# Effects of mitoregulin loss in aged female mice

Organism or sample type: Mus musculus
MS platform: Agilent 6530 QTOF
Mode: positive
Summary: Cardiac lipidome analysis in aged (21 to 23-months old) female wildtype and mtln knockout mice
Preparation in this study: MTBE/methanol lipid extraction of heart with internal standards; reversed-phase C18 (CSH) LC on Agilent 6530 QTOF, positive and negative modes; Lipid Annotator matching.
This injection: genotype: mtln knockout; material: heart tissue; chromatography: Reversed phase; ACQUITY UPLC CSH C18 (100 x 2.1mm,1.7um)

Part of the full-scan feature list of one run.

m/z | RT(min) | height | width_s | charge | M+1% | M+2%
717.593 | 7.19 | 6.8e4 | 6 | 1 | 41 | 11
816.594 | 7.20 | 8.7e5 | 7 | 1 | 55 | -
1604.163 | 7.20 | 3.5e4 | 5 | 1 | 98 | 73
784.589 | 7.21 | 5.5e6 | 7 | 1 | 50 | 14
740.526 | 7.21 | 3.6e5 | 6 | 1 | 44 | 11
1568.164 | 7.21 | 8.3e4 | 6 | 1 | 96 | 48
1576.162 | 7.24 | 6.8e4 | 8 | 1 | 84 | -
720.556 | 7.25 | 1.4e5 | 6 | 1 | 40 | 10
846.603 | 7.25 | 6.5e4 | 7 | 1 | 49 | 16
792.593 | 7.26 | 2.9e6 | 7 | 1 | 51 | -
814.573 | 7.26 | 3.3e4 | 6 | 1 | 50 | -
818.609 | 7.32 | 5.8e5 | 7 | 1 | 51 | -
753.617 | 7.33 | 2.0e6 | 7 | 1 | 45 | 12
808.589 | 7.33 | 1.8e6 | 8 | 1 | 51 | -
752.607 | 7.33 | 1.3e5 | 7 | - | - | -
766.574 | 7.35 | 1.1e6 | 6 | 1 | 51 | -
716.526 | 7.35 | 1.9e5 | 6 | 1 | 40 | -
1501.132 | 7.36 | 4.9e4 | 6 | 1 | 85 | 39
1514.078 | 7.36 | 4.6e4 | 6 | 1 | 95 | 45
1556.106 | 7.36 | 4.1e4 | 6 | 1 | 94 | 63
1532.106 | 7.36 | 3.8e4 | 6 | 1 | 97 | 50
746.571 | 7.37 | 1.5e5 | 10 | 1 | 45 | -
770.515 | 7.37 | 3.7e4 | 7 | 1 | 46 | -
748.531 | 7.38 | 4.4e6 | 6 | 1 | 48 | 13
1496.052 | 7.38 | 3.2e5 | 5 | 1 | 96 | 46
1540.102 | 7.38 | 3.3e4 | 8 | 1 | 95 | 49
778.540 | 7.42 | 3.0e5 | 6 | 1 | 47 | 13
796.587 | 7.43 | 6.5e5 | 7 | 1 | 48 | 12
1522.065 | 7.43 | 1.1e5 | 5 | 1 | 98 | 48
810.600 | 7.44 | 3.7e5 | 15 | 1 | 45 | 11
774.546 | 7.46 | 2.4e6 | 6 | 1 | 50 | 14
822.602 | 7.46 | 1.5e5 | 7 | 1 | 48 | 13
1548.082 | 7.46 | 9.7e4 | 5 | 1 | 102 | 52
768.591 | 7.50 | 3.5e5 | 6 | 1 | 45 | 11
102.128 | 7.51 | 9.7e5 | 11 | 1 | 8 | -
742.573 | 7.51 | 4.7e5 | 4 | 1 | 45 | 12
116.143 | 7.51 | 2.3e5 | 21 | 1 | 8 | -
118.122 | 7.51 | 4.0e4 | 10 | 1 | 7 | -
794.608 | 7.52 | 6.6e5 | 4 | 1 | 48 | -
772.587 | 7.52 | 3.3e5 | 6 | 1 | 45 | -
804.589 | 7.52 | 1.3e5 | 10 | 1 | 49 | -
1194.818 | 7.52 | 8.3e4 | 4 | 1 | 80 | 31
856.583 | 7.55 | 8.6e4 | 4 | 1 | 53 | 16
1608.140 | 7.55 | 5.1e4 | 4 | 1 | 96 | 54
836.979 | 7.59 | 9.5e4 | 9 | - | - | -
834.605 | 7.61 | 2.2e7 | 10 | 1 | 59 | 19
1668.197 | 7.61 | 1.8e6 | 7 | 1 | 109 | 62
724.530 | 7.64 | 1.5e5 | 8 | 1 | 43 | -
731.609 | 7.65 | 4.9e5 | 9 | 1 | 44 | 10
1568.167 | 7.68 | 4.0e5 | 6 | 1 | 98 | 50
860.618 | 7.68 | 1.1e5 | 7 | 1 | 53 | 17
1584.136 | 7.68 | 4.1e4 | 6 | 1 | 100 | 52
750.546 | 7.69 | 3.2e5 | 6 | 1 | 46 | -
734.573 | 7.70 | 4.8e6 | 7 | 1 | 45 | 12
1468.132 | 7.70 | 5.9e4 | 5 | 1 | 88 | 39
770.605 | 7.71 | 3.6e4 | 6 | 1 | 46 | -
1594.180 | 7.74 | 2.6e5 | 6 | 1 | 101 | 53
1494.148 | 7.74 | 1.4e5 | 5 | 1 | 91 | 40
776.560 | 7.75 | 9.3e4 | 6 | 1 | 45 | 14
102.128 | 7.76 | 3.3e5 | 9 | 1 | 8 | -
116.143 | 7.76 | 8.5e4 | 9 | 1 | 9 | -
760.588 | 7.77 | 1.2e7 | 6 | 1 | 49 | 14
760.804 | 7.77 | 7.2e5 | 5 | 1 | 48 | -
1520.166 | 7.77 | 4.5e5 | 4 | 1 | 94 | 47
757.624 | 7.77 | 3.6e5 | 6 | 1 | 47 | 12
782.569 | 7.77 | 7.6e4 | 6 | - | - | -
762.940 | 7.77 | 3.6e4 | 5 | - | - | -
700.528 | 7.78 | 5.8e4 | 5 | 1 | 41 | 11
752.556 | 7.78 | 3.7e4 | 11 | - | - | -
1570.182 | 7.81 | 2.6e5 | 4 | 1 | 98 | 50
1552.135 | 7.81 | 1.5e5 | 4 | 1 | 98 | 52
810.605 | 7.84 | 9.5e6 | 9 | 1 | 52 | 16
811.825 | 7.84 | 3.0e5 | 7 | - | - | -
814.603 | 7.84 | 4.7e4 | 6 | - | - | -
812.967 | 7.84 | 3.2e4 | 9 | - | - | -
1602.151 | 7.85 | 3.8e5 | 7 | 1 | 105 | 55
1620.197 | 7.85 | 2.6e5 | 6 | 1 | 104 | 56
792.558 | 7.87 | 7.4e6 | 9 | 1 | 52 | 15
1584.105 | 7.87 | 7.3e5 | 6 | 1 | 102 | 54
792.774 | 7.87 | 4.3e5 | 6 | 1 | 53 | 13
1646.209 | 7.89 | 8.1e4 | 6 | 1 | 99 | 50
1628.164 | 7.90 | 7.4e4 | 6 | 1 | 97 | 51
836.621 | 7.91 | 2.5e6 | 7 | 1 | 53 | 16
1000.565 | 7.91 | 3.4e4 | 8 | 1 | 79 | 44
1578.152 | 7.96 | 1.0e5 | 6 | 1 | 98 | 49
1597.201 | 7.96 | 1.0e5 | 6 | 1 | 52 | 20
750.547 | 7.96 | 5.5e4 | 7 | 1 | 48 | -
818.608 | 7.97 | 5.2e5 | 7 | 1 | 52 | -
786.605 | 8.00 | 9.8e6 | 8 | 1 | 51 | 14
786.817 | 8.00 | 6.2e5 | 6 | 1 | 46 | 12
1572.199 | 8.00 | 2.7e5 | 6 | 1 | 99 | 48
788.960 | 8.00 | 3.1e4 | 6 | - | - | -
808.585 | 8.02 | 1.0e5 | 8 | 1 | 48 | -
848.620 | 8.07 | 9.8e5 | 7 | 1 | 56 | 16
1554.149 | 8.07 | 7.1e4 | 6 | 1 | 99 | 47
768.557 | 8.09 | 3.3e6 | 6 | 1 | 49 | 14
1536.104 | 8.09 | 2.0e5 | 5 | 1 | 98 | 47
745.622 | 8.10 | 3.2e5 | 6 | 1 | 44 | 10
790.560 | 8.10 | 5.3e4 | 6 | 1 | 46 | -
1562.116 | 8.10 | 3.9e4 | 5 | 1 | 83 | 42
